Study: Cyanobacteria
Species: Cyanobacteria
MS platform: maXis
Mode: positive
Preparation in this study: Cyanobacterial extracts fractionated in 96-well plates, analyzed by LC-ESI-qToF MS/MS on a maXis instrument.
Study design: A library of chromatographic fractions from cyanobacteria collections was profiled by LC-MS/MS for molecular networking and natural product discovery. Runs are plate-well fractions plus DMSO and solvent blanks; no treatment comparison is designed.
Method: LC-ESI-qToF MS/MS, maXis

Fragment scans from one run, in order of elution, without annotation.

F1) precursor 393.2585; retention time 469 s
117.0722	574
149.0284	528
156.9482	551
167.1411	586
192.1429	528
205.0533	482
209.1257	655
223.0935	505
230.0942	758
256.2300	528
267.7027	551
279.7161	689
282.1879	551
283.2386	505
284.8955	609
289.9971	505
292.2007	517
294.1361	700
295.1951	505
325.2503	632
327.1049	505
331.2101	528
335.7455	562
338.6837	551
353.1777	494
355.2490	528
364.6920	528
391.2178	999

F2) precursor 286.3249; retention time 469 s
76.8777	610
121.1006	694
127.8881	708
141.0332	666
191.1043	708
205.1417	541
207.0415	610
220.9318	555
239.1227	846
242.2502	638
242.8887	625
244.9930	486
254.1604	555
256.1281	694
263.0376	652
267.8688	513
269.1830	541
270.9589	513
284.2907	972
284.3320	999

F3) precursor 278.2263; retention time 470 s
58.0476	165
107.0819	178
134.0575	204
148.9888	226
149.0228	161
151.0633	999
166.0827	695
168.9211	204
184.9103	174
197.1432	165
203.1768	174
211.9787	195
258.0522	174
274.0931	217

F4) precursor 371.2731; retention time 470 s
135.1196	261
149.1055	209
154.2029	192
157.1004	160
161.0586	152
179.0713	181
185.1324	144
199.1491	197
209.1143	177
225.1762	237
261.7934	144
271.0573	156
275.1155	144
285.9918	197
287.2316	140
294.9423	192
307.1998	152
307.2351	148
313.1743	373
314.1885	209
327.2130	140
328.2307	373
331.2620	152
333.1617	225
343.2627	177
357.9889	201
369.0835	189
369.2405	999

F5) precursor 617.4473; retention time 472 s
105.0728	45
227.0525	32
261.1176	36
262.1090	34
308.2160	56
312.1275	31
312.2330	33
313.1779	999
314.1798	332
324.2029	34
326.7992	32
327.2267	269
327.2706	40
328.2309	74
329.1500	283
330.1526	83
331.1487	35
333.2452	34
339.1455	34
345.2370	59
352.1688	37
363.3139	35
419.1953	31
501.2376	37
503.8251	39
507.3602	34
526.7637	36
599.2922	37

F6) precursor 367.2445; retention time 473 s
114.9993	52
137.1024	57
158.1047	45
161.0577	83
162.9711	46
173.0247	44
173.0928	70
179.0697	47
198.0441	49
236.1990	44
274.1558	50
294.1124	67
301.1747	45
305.2534	41
309.2206	135
310.2213	46
315.2256	67
316.0176	41
321.7890	44
325.2232	106
327.2303	999
328.2337	253
329.2357	86
343.2238	43
345.2406	287
347.1191	43
349.3027	45
365.1920	70

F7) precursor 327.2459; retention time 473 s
111.1143	688
125.1281	506
144.8902	545
159.1147	506
161.0573	700
181.1303	493
185.1349	545
198.0411	869
201.1648	506
207.0271	519
214.8744	493
217.0151	454
223.0280	623
247.1845	649
251.1930	480
253.0416	636
253.1935	908
260.1311	493
264.1490	675
267.8752	467
273.0692	636
281.1457	584
283.2050	675
286.2885	532
304.0652	519
318.9392	753
325.1564	493
325.2154	999

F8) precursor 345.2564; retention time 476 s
63.9301	109
110.1327	171
116.0496	121
131.0857	127
141.1243	115
145.1061	149
152.0923	137
157.0156	124
159.1173	186
161.0991	146
169.1049	137
191.1430	140
213.9625	133
214.0848	133
221.1125	180
227.1965	118
228.2356	124
253.0260	118
264.8387	127
301.2231	118
301.9731	161
305.1318	167
313.6870	137
325.2146	137
329.2455	130
342.3600	121
343.1411	112
343.2214	999

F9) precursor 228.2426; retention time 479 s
87.9220	219
107.1355	183
109.0993	211
118.9662	179
121.0613	239
123.0842	175
126.0136	211
128.9391	191
128.9549	167
135.9398	191
135.9653	195
135.9816	167
145.9309	171
161.0592	999
164.1751	215
173.0264	183
176.9658	171
177.1379	183
181.1037	183
181.9494	167
184.9619	171
186.0760	199
186.9539	259
188.0247	195
200.9930	175
205.1390	203
213.1279	191
217.0170	903

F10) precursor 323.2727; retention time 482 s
79.0442	53
91.0563	56
105.0688	106
109.1116	52
126.1163	62
133.0966	79
135.1160	107
143.1007	56
147.1172	80
151.1098	130
152.1192	53
153.1248	57
163.1126	60
171.1111	55
179.1058	67
179.1409	167
201.1649	88
231.2080	65
241.1919	106
259.1999	108
269.1993	68
270.1078	62
277.2158	999
278.2181	150
305.2415	88
321.1690	68
321.2378	268
321.2821	65

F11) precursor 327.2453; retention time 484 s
107.0532	448
123.1196	677
125.1372	609
132.0102	482
133.0618	666
151.1123	459
155.1485	562
177.1088	528
180.0902	700
201.1538	540
201.9138	482
207.1363	459
210.1344	448
217.2207	620
242.2040	505
248.0899	724
249.1725	448
254.0465	459
268.1004	562
282.1447	459
293.9249	482
298.8757	471
298.9204	505
307.1829	562
311.2563	505
325.2050	448
325.2690	999
325.3547	471

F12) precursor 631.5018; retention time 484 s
158.9638	38
220.9262	40
226.9521	94
245.0774	44
263.0670	43
285.8473	42
288.9342	48
290.0347	49
292.9124	44
296.8253	43
307.1934	44
323.0936	49
327.2286	999
328.2330	251
328.6728	42
329.2402	49
330.8484	39
331.1887	38
338.8306	38
341.2416	46
345.2403	324
346.2435	55
347.2473	84
387.8008	42
412.2975	46
427.2034	38
592.2919	38
600.8419	44

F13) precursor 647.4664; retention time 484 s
112.9280	71
177.9042	59
220.9350	52
221.1540	52
260.0705	79
266.0027	54
287.0969	65
288.9227	71
313.2644	52
327.2312	64
331.2213	59
341.0174	59
343.2002	435
344.2036	105
345.1920	82
345.2380	999
346.2415	224
346.3300	59
347.2135	99
347.2534	60
354.2823	56
369.2373	63
385.1833	65
490.2051	68
525.8373	61
580.7921	54
602.3599	54
643.8847	72

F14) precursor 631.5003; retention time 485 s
325.2729	21
325.8822	22
327.2288	999
328.2311	274
329.2332	29
345.2390	289
346.2458	58
629.3092	22

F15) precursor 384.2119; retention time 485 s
78.0512	192
120.1236	221
147.1194	221
230.1153	202
233.0894	231
235.0258	231
235.1265	192
235.1479	231
244.0594	216
253.0353	202
272.0675	999
275.1516	226
282.1243	245
305.1420	221
305.2571	202
316.6970	192
327.2286	365
333.2268	207
339.1783	231
342.1498	202
342.2235	221
344.1221	235
345.1915	216
345.2430	404
346.1037	211
346.1888	221
351.7430	202
353.7426	197

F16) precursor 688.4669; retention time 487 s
272.0677	50
325.2681	26
327.2285	110
328.2273	43
331.2221	28
345.2382	40
384.1920	999
385.1964	303
386.1990	51
400.1647	37
402.2014	28
505.7381	22

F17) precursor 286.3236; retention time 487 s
73.9364	527
97.0992	472
109.0679	516
109.0991	977
121.1049	538
122.1012	516
137.0952	560
145.0987	439
149.1345	516
158.0670	472
171.8120	505
182.9184	472
189.1601	472
193.0514	439
204.0768	450
208.1711	417
214.1689	406
215.0581	582
220.9306	999
226.9473	428
243.2329	538
252.0073	384
253.2093	406
259.2362	483
266.0217	670
268.3026	944
284.2876	439
284.3246	439

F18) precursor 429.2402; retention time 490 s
93.1170	303
148.0503	265
155.0273	288
174.1601	310
201.0719	325
226.9510	794
232.0949	999
247.1629	272
259.1180	341
327.2290	265
333.2598	310
335.1225	288
336.0302	303
341.1552	325
345.2380	325
361.2118	371
367.1477	288
385.1995	356
389.1970	280
397.0610	356
411.2877	303
427.2357	522
427.2448	325
427.3065	658

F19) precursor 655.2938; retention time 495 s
109.0242	553
129.9872	553
143.1038	581
177.1162	689
226.9501	999
235.1353	621
249.1436	540
291.1228	729
315.1154	702
321.2399	621
380.9601	567
387.0123	567
387.1729	648
391.1143	581
411.1818	581
420.2178	648
433.1666	662
468.5453	581
487.3395	621
527.1738	621
560.8783	608
587.1385	648
596.7885	797
620.3872	581
622.5751	567
629.8110	581
651.3621	594
653.2455	837

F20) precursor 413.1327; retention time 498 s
100.0749	55
150.9578	54
170.9409	103
172.9373	125
179.0630	60
181.1582	85
188.9587	61
190.9418	54
204.1440	60
211.0205	57
245.0051	55
254.9963	61
256.9843	64
261.1429	54
263.1657	106
264.1706	85
284.0191	60
284.1633	55
298.8831	67
332.1157	63
367.2422	57
369.1172	58
371.1610	92
381.2010	57
384.1987	57
388.4310	66
410.4316	61
411.1128	999

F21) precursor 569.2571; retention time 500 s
107.9631	261
158.9635	353
222.1107	320
226.9511	999
235.1303	326
294.9374	281
329.0695	287
362.9228	744
396.1730	274
430.9254	333
446.2118	287
451.1945	294
458.9806	333
460.1786	326
460.2093	385
461.1848	359
462.1633	477
462.1988	300
493.8376	300
503.2891	268
504.2807	294
507.7860	326
520.7608	281
539.3253	274
553.3449	294
566.4261	366
567.3270	888
567.6204	287

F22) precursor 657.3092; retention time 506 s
131.0832	69
136.1253	72
158.9643	78
294.9659	81
334.8816	73
344.9678	77
362.2824	69
362.9153	69
366.8803	70
376.1359	80
418.1362	73
425.8134	69
430.9291	72
451.1561	75
465.3592	77
512.4736	73
569.2948	95
569.7840	69
584.4177	72
611.8076	73
623.8674	72
637.2802	80
639.2659	999
640.2681	541
641.2703	245
642.2619	81
655.2689	252
655.4486	106

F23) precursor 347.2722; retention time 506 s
145.1011	142
148.1082	139
157.1077	156
189.1340	166
201.1309	125
204.1394	119
215.1141	159
227.1812	169
267.0322	142
279.9323	129
281.9571	129
285.0633	163
286.3112	122
303.2086	129
304.2344	163
309.2157	129
316.3640	119
323.1216	190
329.1414	152
345.2411	999

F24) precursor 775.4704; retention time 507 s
399.2108	999
400.2128	247
401.2071	114

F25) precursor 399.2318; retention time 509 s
156.1368	999
243.0709	772

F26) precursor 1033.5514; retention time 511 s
158.9617	132
205.0819	79
244.0968	81
291.2389	79
301.1056	83
352.2360	94
362.9270	100
397.1877	98
399.2119	159
400.2051	81
415.1811	999
416.1892	397
417.1833	368
419.1831	81
425.9330	79
440.2415	77
446.8805	85
466.8935	81
481.2093	77
495.1521	87
553.2467	83
579.3058	81
644.4549	87
657.2597	85
658.2596	87
947.7318	79
968.2183	79
1031.5226	108

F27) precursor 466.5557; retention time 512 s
135.0503	377
188.1176	673
202.9728	408
221.0918	459
226.9507	408
239.1075	408
242.2846	439
244.2649	479
262.9347	428
275.1619	561
300.6847	632
332.9476	377
338.1826	428
357.1993	377
382.8434	377
398.8914	418
399.1140	418
399.2140	999
401.2120	408
421.1415	479
427.0923	449
430.2857	541
439.0151	510
445.1451	408
463.7858	408
464.3053	449
464.3688	428
464.5061	408

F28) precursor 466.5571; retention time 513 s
135.0594	322
135.1011	471
185.0132	396
243.0563	330
289.1606	545
300.7776	405
304.1279	363
323.2615	405
331.1848	363
335.2462	330
337.2058	363
351.2842	330
358.1168	388
389.2557	446
398.9030	330
399.2100	999
406.2540	462
419.1749	363
421.3494	363
422.8540	347
423.1229	371
425.0627	338
430.2606	347
461.2559	429
463.2669	594
464.2312	371
464.2992	396
465.0162	421

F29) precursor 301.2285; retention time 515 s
101.0050	474
107.0841	589
119.0835	538
135.0942	525
143.1041	679
147.1244	461
184.9743	615
191.0660	564
199.1492	589
207.1821	487
216.8864	564
226.0043	474
229.9979	679
230.9828	512
233.0046	768
245.0649	512
246.2314	564
247.1272	371
260.1250	564
271.8805	551
280.8625	627
285.1848	781
297.7757	551
297.8856	474
299.0872	551
299.1819	576
299.2336	999
299.3506	551

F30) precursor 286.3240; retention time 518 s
97.1053	405
115.9725	431
132.9838	310
141.1658	336
147.0786	353
147.1100	465
172.1047	319
185.8481	362
204.1854	379
218.8959	327
220.9352	611
226.0643	457
232.8833	999
236.2421	491
238.1700	301
241.1554	379
242.1329	431
253.2194	594
254.1418	422
258.7981	465
268.2570	422
268.3024	723
276.8814	474
279.1245	301
284.2896	715
